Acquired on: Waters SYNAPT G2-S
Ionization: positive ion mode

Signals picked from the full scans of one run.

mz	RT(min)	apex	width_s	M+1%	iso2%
280.868	5.89	1.3e2	5	-	-
149.053	5.89	1.3e2	6	-	-
181.104	5.90	1.4e2	6	-	-
116.969	5.91	4.3e2	8	-	-
92.959	5.91	1.8e2	14	-	-
158.955	5.92	2.2e2	8	-	-
122.054	5.92	1.2e2	8	-	-
158.091	5.93	4.7e2	17	-	-
192.943	5.93	3.4e2	4	-	-
384.273	5.93	1.8e2	6	-	-
134.934	5.93	1.4e2	5	-	-
115.956	5.93	1.4e2	8	-	-
268.911	5.93	1.3e2	5	-	-
195.908	5.94	4.6e2	13	-	-
191.936	5.94	4.3e2	15	-	-
319.136	5.94	2.0e2	7	-	-
184.880	5.94	1.3e2	7	-	-
313.331	5.94	1.1e2	7	-	-
143.033	5.94	8.6e1	7	-	-
143.952	5.95	1.6e2	7	-	-
172.129	5.95	1.2e2	5	-	-
90.970	5.95	1.1e2	9	-	-
138.957	5.95	2.4e2	9	-	-
215.123	5.95	1.9e2	11	-	-
302.078	5.95	1.1e2	5	-	-
229.101	5.97	3.0e2	4	-	-
201.884	5.97	2.9e2	7	-	-
284.239	5.97	2.1e2	8	-	-
281.098	5.97	1.8e2	6	-	-
151.916	5.98	3.6e2	11	-	-
219.894	5.98	1.1e2	6	-	-
230.888	5.99	3.6e2	9	-	-
192.144	5.99	2.6e2	5	-	-
191.939	5.99	2.3e2	10	-	-
135.074	5.99	2.0e2	14	-	-
161.091	5.99	1.9e2	17	-	-
173.044	5.99	1.8e2	6	-	-
211.091	5.99	1.7e2	15	-	-
98.980	5.99	1.4e2	6	-	-
181.981	5.99	1.4e2	8	-	-
126.965	6.00	3.8e2	5	-	-
208.941	6.00	2.5e2	18	-	-
317.050	6.00	1.6e2	11	-	-
119.078	6.00	1.1e2	7	-	-
114.084	6.01	4.0e2	11	-	-
192.944	6.01	3.2e2	10	-	-
177.123	6.01	2.5e2	7	-	-
218.923	6.01	2.3e2	4	-	-
174.144	6.01	2.1e2	7	-	-
134.938	6.01	1.8e2	5	-	-
293.108	6.01	1.7e2	8	-	-
163.032	6.01	1.3e2	4	-	-
192.936	6.03	2.2e2	14	-	-
312.325	6.03	1.4e2	7	-	-
235.166	6.03	8.9e1	7	-	-
145.028	6.03	2.8e2	6	-	-
100.925	6.03	1.8e2	7	-	-
285.296	6.03	1.6e2	10	-	-
193.928	6.03	1.6e2	9	-	-
232.071	6.03	1.5e2	7	-	-
92.959	6.03	1.2e2	4	-	-
131.923	6.04	2.7e2	5	-	-
181.102	6.04	2.4e2	3	-	-
429.246	6.04	2.2e2	6	-	-
135.985	6.04	1.9e2	12	-	-
110.002	6.04	1.7e2	9	-	-
313.332	6.04	1.3e2	5	-	-
112.962	6.04	9.0e1	7	-	-
82.008	6.04	7.9e1	7	-	-
157.078	6.05	4.8e2	7	-	-
179.058	6.05	2.3e2	4	-	-
157.997	6.05	1.8e2	22	-	-
101.943	6.05	1.3e2	6	-	-
182.958	6.07	3.0e2	11	-	-
140.959	6.07	2.6e2	4	-	-
199.177	6.07	2.5e2	9	-	-
199.145	6.07	2.2e2	6	-	-
114.958	6.07	1.9e2	11	-	-
307.857	6.07	1.1e2	5	-	-
130.960	6.10	3.6e2	13	-	-
124.949	6.10	1.6e2	13	-	-
156.036	6.11	4.4e2	7	-	-
166.953	6.11	4.2e2	5	-	-
261.130	6.11	1.9e2	15	-	-
102.006	6.12	4.6e2	5	-	-
190.930	6.12	2.6e2	9	-	-
233.072	6.12	1.8e2	6	-	-
167.913	6.12	1.7e2	3	-	-
142.955	6.13	1.8e2	6	-	-
175.106	6.13	1.5e2	4	-	-
151.070	6.13	9.5e1	5	-	-
201.104	6.14	2.5e2	8	-	-
229.137	6.14	2.2e2	5	-	-
172.129	6.14	2.2e2	6	-	-
136.925	6.14	2.1e2	5	-	-
368.278	6.14	1.8e2	7	-	-
89.064	6.14	1.6e2	4	-	-
414.275	6.14	1.3e2	4	-	-
149.017	6.16	3.1e2	33	-	-
170.090	6.16	3.0e2	4	-	-
122.054	6.16	1.7e2	11	-	-
140.996	6.16	1.4e2	6	-	-
131.944	6.16	9.7e1	3	-	-
283.174	6.16	9.5e1	6	-	-
268.909	6.17	3.7e2	4	-	-
429.249	6.17	2.9e2	5	-	-
365.160	6.17	3.9e2	3	-	-
133.079	6.17	2.0e2	7	-	-
239.147	6.17	1.4e2	11	-	-
101.933	6.17	1.3e2	12	-	-
236.935	6.18	2.1e2	5	-	-
118.079	6.18	2.1e2	7	-	-
144.598	6.18	1.4e2	5	-	-
187.121	6.18	1.3e2	5	-	-
372.265	6.19	3.5e2	5	-	-
312.326	6.19	3.3e2	4	-	-
344.230	6.19	2.6e2	5	-	-
144.073	6.19	1.7e2	5	-	-
279.864	6.19	1.2e2	5	-	-
155.112	6.19	1.2e2	12	-	-
194.113	6.21	4.4e2	7	-	-
284.236	6.21	2.9e2	10	-	-
222.956	6.21	2.0e2	11	-	-
423.228	6.21	1.7e2	6	-	-
156.956	6.21	1.6e2	5	-	-
82.007	6.21	1.6e2	6	-	-
177.106	6.21	1.6e2	7	-	-
208.942	6.21	1.5e2	7	-	-
281.866	6.21	1.2e2	6	-	-
118.058	6.21	1.2e2	6	-	-
172.603	6.22	3.5e2	4	-	-
181.103	6.22	2.0e2	22	-	-
136.915	6.22	1.6e2	13	-	-
257.096	6.22	1.2e2	4	-	-
365.163	6.22	2.9e2	3	-	-
174.122	6.22	2.1e2	9	-	-
166.954	6.22	1.2e2	4	-	-
112.949	6.23	3.1e2	13	-	-
140.956	6.23	2.4e2	10	-	-
184.989	6.23	1.8e2	27	-	-
172.148	6.23	1.1e2	6	-	-
225.106	6.24	1.7e2	10	-	-
88.945	6.24	1.1e2	4	-	-
99.962	6.24	1.0e2	7	-	-
413.271	6.25	3.8e2	8	-	-
116.969	6.25	3.0e2	6	-	-
199.174	6.25	2.0e2	12	-	-
114.958	6.25	1.8e2	12	-	-
130.152	6.25	1.2e2	17	-	-
191.937	6.27	3.8e2	6	-	-
209.924	6.27	3.1e2	18	-	-
123.073	6.27	2.0e2	10	-	-
147.040	6.27	1.2e2	7	-	-
131.923	6.27	2.2e2	8	-	-
109.963	6.27	1.4e2	9	-	-
208.939	6.27	1.2e2	11	-	-
135.074	6.31	2.5e2	11	-	-
159.111	6.31	1.8e2	11	-	-
140.996	6.31	1.6e2	7	-	-
138.983	6.31	1.2e2	6	-	-
229.102	6.32	2.5e2	10	-	-
140.960	6.32	1.8e2	6	-	-
144.075	6.32	1.7e2	6	-	-
258.885	6.32	1.7e2	24	-	-
97.984	6.32	1.1e2	9	-	-
135.986	6.34	2.8e2	4	-	-
172.972	6.34	2.5e2	10	-	-
179.059	6.34	2.2e2	4	-	-
116.970	6.34	2.1e2	15	-	-
95.966	6.34	1.8e2	11	-	-
230.888	6.35	2.9e2	17	-	-
197.126	6.35	2.9e2	7	-	-
259.113	6.35	2.8e2	4	-	-
429.251	6.35	2.1e2	8	-	-
236.935	6.35	2.0e2	9	-	-
367.264	6.35	1.5e2	7	-	-
155.151	6.35	1.3e2	7	-	-
115.953	6.35	1.0e2	10	-	-
124.081	6.37	1.8e2	6	-	-
118.080	6.37	1.3e2	5	-	-
166.953	6.38	2.1e2	22	-	-
115.957	6.38	1.5e2	11	-	-
174.123	6.38	1.5e2	16	-	-
136.925	6.38	1.4e2	7	-	-
183.109	6.40	2.8e2	10	-	-
245.133	6.40	2.7e2	16	-	-
293.110	6.40	2.5e2	6	-	-
130.001	6.40	1.4e2	11	-	-
144.976	6.41	2.2e2	43	-	-
163.033	6.41	1.9e2	18	-	-
192.935	6.41	1.9e2	14	-	-
227.086	6.41	1.6e2	6	-	-
194.002	6.41	1.2e2	13	-	-
231.120	6.42	4.2e2	8	-	-
214.139	6.43	3.5e2	17	-	-
192.944	6.43	3.2e2	14	-	-
114.964	6.43	2.8e2	19	-	-
233.068	6.43	2.5e2	12	-	-
317.049	6.43	2.4e2	24	-	-
158.091	6.45	4.2e2	7	-	-
